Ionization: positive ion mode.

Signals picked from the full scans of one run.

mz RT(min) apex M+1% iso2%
146.166 0.69 1.5e2 - -
223.990 0.72 2.7e2 - -
111.012 0.72 2.3e2 - -
198.941 0.72 2.1e2 17 -
200.973 0.72 2.0e2 - -
125.989 0.72 1.8e2 - -
182.964 0.72 1.6e2 - -
128.021 0.72 1.6e2 - -
110.005 0.73 6.7e2 - -
112.009 0.73 2.3e2 6 -
131.130 0.75 3.0e2 - -
712.639 0.78 3.6e2 - -
1046.467 0.78 3.2e2 53 -
1130.427 0.78 2.3e2 57 -
290.844 0.79 3.5e3 - -
542.718 0.79 2.3e3 9 57
206.880 0.79 1.9e3 - -
458.760 0.79 1.7e3 - -
460.760 0.79 8.2e2 - -
208.887 0.79 7.5e2 - -
716.598 0.79 5.9e2 - -
632.639 0.79 5.4e2 - -
794.597 0.79 5.4e2 - -
710.639 0.79 5.3e2 - -
626.678 0.79 5.1e2 - -
800.554 0.79 4.8e2 - -
380.764 0.79 4.5e2 - -
718.594 0.79 4.4e2 - -
878.555 0.79 4.3e2 - -
796.596 0.79 3.9e2 - -
884.514 0.79 3.8e2 - -
880.554 0.79 3.8e2 22 -
374.805 0.79 3.7e2 - -
964.506 0.79 3.7e2 - -
546.719 0.79 3.2e2 - -
886.513 0.79 3.1e2 - -
1132.430 0.79 2.9e2 - -
1134.422 0.79 2.5e2 - -
526.749 0.79 2.3e2 - -
1216.387 0.79 2.2e2 - -
462.759 0.79 1.9e2 - -
294.845 0.79 1.9e2 - -
1300.348 0.79 1.8e2 57 99
720.589 0.79 1.6e2 - -
376.805 0.79 1.6e2 - -
1176.388 0.79 1.6e2 - -
292.845 0.79 1.4e3 - -
122.923 0.79 1.2e3 - -
124.925 0.79 2.5e2 - -
291.852 0.79 1.8e2 - -
586.864 0.79 1.8e2 - -
251.029 0.80 1.2e3 - -
212.850 0.80 5.0e2 - -
112.898 0.81 2.7e2 - -
213.075 0.82 5.9e2 - -
185.033 0.83 1.4e3 - -
296.066 0.83 2.0e2 - -
104.101 0.84 6.6e2 - -
174.897 0.84 2.6e2 - -
310.825 0.84 2.2e2 - -
117.075 0.92 1.7e2 - -
263.016 0.93 2.7e2 - -
382.078 0.94 5.0e2 - -
383.077 0.94 3.8e2 - -
723.178 0.94 3.4e2 - -
325.111 0.94 2.8e2 - -
490.171 0.94 2.2e2 - -
783.199 0.94 2.1e2 - -
127.041 0.94 1.8e2 - -
837.109 0.94 1.8e2 - -
245.096 0.94 1.6e2 - -
664.102 0.95 3.7e2 35 -
543.121 0.95 2.7e2 - -
141.019 0.95 1.8e2 - -
261.037 0.95 1.7e2 - -
177.040 0.96 1.8e2 - -
130.086 1.28 2.1e2 - -
308.078 1.45 1.9e3 - -
179.050 1.45 2.5e2 - -
1004.198 1.45 1.8e2 43 42
697.120 1.45 1.5e2 32 51
309.094 1.45 4.8e2 - -
310.091 1.47 4.4e2 18 -
118.033 1.61 2.1e2 9 11
148.044 1.62 3.0e2 9 -
130.035 1.65 2.4e2 10 -
443.965 1.66 1.7e2 - -
141.960 1.79 1.6e2 - -
332.129 1.83 4.7e2 - -
307.076 1.88 2.8e2 33 -
132.101 1.97 2.0e2 11 -
121.064 2.00 3.5e2 12 -
132.101 2.05 2.2e2 8 -
132.104 2.06 2.2e2 8 -
180.087 2.17 1.6e2 - -
158.963 2.19 1.6e2 - -
294.097 2.23 2.0e3 15 8
667.133 2.23 1.9e3 30 24
132.042 2.23 1.7e3 - -
374.051 2.23 6.5e2 15 13
747.087 2.23 4.7e2 28 26
1040.169 2.23 3.8e2 - -
133.053 2.23 2.5e2 - -
134.047 2.23 2.0e2 7 -
960.214 2.23 1.7e2 - -
1094.086 2.24 2.9e2 - -
132.330 2.24 1.5e2 - -
315.999 2.25 1.8e2 - -
691.091 2.26 1.6e2 - -
347.008 2.27 2.4e2 - -
427.970 2.27 2.0e2 27 29
538.115 2.30 5.3e2 27 -
226.071 2.39 2.8e2 13 -
164.072 2.42 1.9e2 - -
210.075 2.43 4.6e2 - -
240.050 2.55 2.0e2 - -
166.084 2.56 6.0e2 - -
120.080 2.56 4.3e2 13 -
238.093 2.82 1.7e2 - -
146.064 2.92 3.1e2 - -
361.025 2.92 1.8e2 - -
180.052 3.07 2.0e2 7 -
395.011 3.07 1.7e2 - -
342.101 3.07 1.7e2 - -
446.012 3.07 1.5e2 - -
188.070 3.23 2.6e2 17 -
414.153 3.34 9.7e2 21 13
207.057 3.34 8.4e2 19 8
369.106 3.34 5.5e2 20 10
130.065 3.34 2.9e2 - -
862.198 3.34 2.7e2 43 -
502.975 3.34 2.2e2 24 29
817.147 3.34 1.6e2 - -
252.107 3.35 7.6e2 17 12
202.125 3.35 3.2e2 - -
502.980 3.35 1.9e2 - -
422.014 3.35 1.8e2 35 -
207.064 3.42 1.6e2 17 -
595.148 3.72 2.4e2 - -
741.202 3.73 9.3e2 33 11
225.072 3.82 1.1e3 - -
664.093 3.82 3.8e2 - -
440.033 3.82 3.5e2 - -
208.071 3.82 3.3e2 - -
386.115 3.82 2.8e2 - -
665.098 3.82 2.8e2 33 22
441.039 3.82 2.6e2 28 -
827.142 3.82 2.5e2 - -
795.211 3.82 2.4e2 - -
404.149 3.82 2.3e2 - -
607.126 3.82 2.3e2 56 23
224.068 3.82 2.0e2 - -
387.121 3.82 1.9e2 24 -
790.255 3.82 1.9e2 - -
226.081 3.82 1.8e2 - -
826.142 3.82 1.7e2 - -
635.140 3.83 2.6e2 - -
411.082 3.83 2.3e2 16 -
399.115 3.86 5.1e2 22 -
237.067 3.86 4.6e2 - -
160.077 3.86 2.9e2 12 -
757.197 3.97 1.3e3 36 12
207.063 3.97 4.3e2 13 -
404.147 3.97 2.6e2 - -
225.075 3.97 2.3e2 19 -
207.137 4.01 3.0e2 12 -
595.151 4.24 9.1e2 30 -
236.182 4.34 4.6e2 - -
160.076 4.45 2.7e2 - -
237.070 4.45 2.5e2 - -
399.115 4.45 2.0e2 29 -
799.315 4.46 2.0e2 - -
579.156 4.59 1.2e3 28 9
433.103 4.59 6.1e2 26 -
1075.130 4.87 1.1e3 43 27
735.065 4.87 7.1e2 32 27
208.073 4.87 5.5e2 21 -
1415.202 4.87 4.9e2 66 38
341.080 4.87 4.7e2 23 -
698.173 4.87 4.2e2 37 -
207.415 4.87 3.8e2 - -
1074.131 4.87 3.4e2 - -
225.076 4.87 3.2e2 - -
358.108 4.87 3.1e2 - -
705.109 4.87 2.7e2 31 -
703.129 4.87 2.5e2 37 -
647.108 4.88 1.5e3 33 10
340.073 4.88 8.0e2 - -
1045.169 4.88 4.3e2 53 25
323.071 4.88 3.6e2 17 -
207.481 4.88 2.7e2 - -
175.039 4.88 2.7e2 12 -
325.053 4.88 2.3e2 - -
734.061 4.88 2.3e2 - -
679.135 4.88 1.7e2 64 -
681.143 4.88 1.6e2 - -
1074.122 4.89 2.8e2 - -
517.123 4.89 1.6e2 30 -
239.091 4.90 2.8e2 13 -
441.130 4.90 2.2e2 - -
